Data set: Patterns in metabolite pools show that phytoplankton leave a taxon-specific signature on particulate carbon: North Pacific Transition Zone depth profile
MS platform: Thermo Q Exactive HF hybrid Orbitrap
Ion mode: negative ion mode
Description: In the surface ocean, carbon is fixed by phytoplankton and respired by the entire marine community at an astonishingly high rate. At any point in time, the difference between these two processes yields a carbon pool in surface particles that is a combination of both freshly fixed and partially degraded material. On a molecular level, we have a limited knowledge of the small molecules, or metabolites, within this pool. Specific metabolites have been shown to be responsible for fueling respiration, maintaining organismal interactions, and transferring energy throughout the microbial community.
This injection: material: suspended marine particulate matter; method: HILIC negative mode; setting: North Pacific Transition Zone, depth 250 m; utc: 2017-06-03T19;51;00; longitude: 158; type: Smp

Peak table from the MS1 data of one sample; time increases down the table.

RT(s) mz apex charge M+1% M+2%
1279 101.035 1.5e5 - - -
1281 158.008 8.3e4 - - -
1282 249.977 1.5e5 - - -
1285 111.055 1.6e5 - - -
1285 137.035 1.3e5 - - -
1287 100.039 1.3e5 - - -
1290 60.974 2.0e5 - - -
1291 61.009 2.4e5 - - -
1291 93.008 2.2e5 - - -
1291 99.019 2.1e5 - - -
1291 160.051 1.9e5 - - -
1291 189.078 1.7e5 - - -
1291 202.073 1.7e5 - - -
1291 119.024 1.5e5 - - -
1291 123.019 1.1e5 - - -
1292 146.072 1.1e5 - - -
1294 107.024 3.6e5 - - -
1294 65.997 2.5e5 - - -
1294 121.040 2.1e5 - - -
1294 162.067 1.7e5 - - -
1294 137.035 1.7e5 - - -
1294 72.992 1.5e5 - - -
1294 161.046 1.4e5 - - -
1294 113.035 1.3e5 - - -
1295 123.055 3.2e5 - - -
1295 108.019 2.9e5 - - -
1295 157.015 1.8e5 - - -
1295 116.906 1.3e5 - - -
1296 61.027 3.7e5 - - -
1297 283.265 1.7e5 - - -
1298 118.903 1.4e5 - - -
1299 172.976 3.0e5 - - -
1300 227.554 2.1e5 - - -
1301 196.867 1.0e5 - - -
1302 322.919 1.3e5 - - -
1302 184.007 9.4e4 - - -
1302 348.870 1.6e5 - - -
1303 212.835 1.5e5 - - -
1305 248.923 2.1e5 - - -
1305 65.997 1.8e5 - - -
1305 189.078 1.4e5 - - -
1305 187.062 1.3e5 - - -
1305 226.054 1.3e5 - - -
1307 90.009 1.6e5 - - -
1307 96.008 1.3e5 - - -
1307 152.046 1.3e5 - - -
1307 110.043 1.1e5 - - -
1308 238.949 1.8e5 - - -
1309 61.009 1.8e5 - - -
1309 283.265 1.5e5 - - -
1310 60.975 2.3e5 - - -
1311 141.966 8.4e4 - - -
1312 84.019 1.5e5 - - -
1313 146.035 1.4e5 - - -
1313 138.067 1.3e5 - - -
1313 98.955 1.1e5 - - -
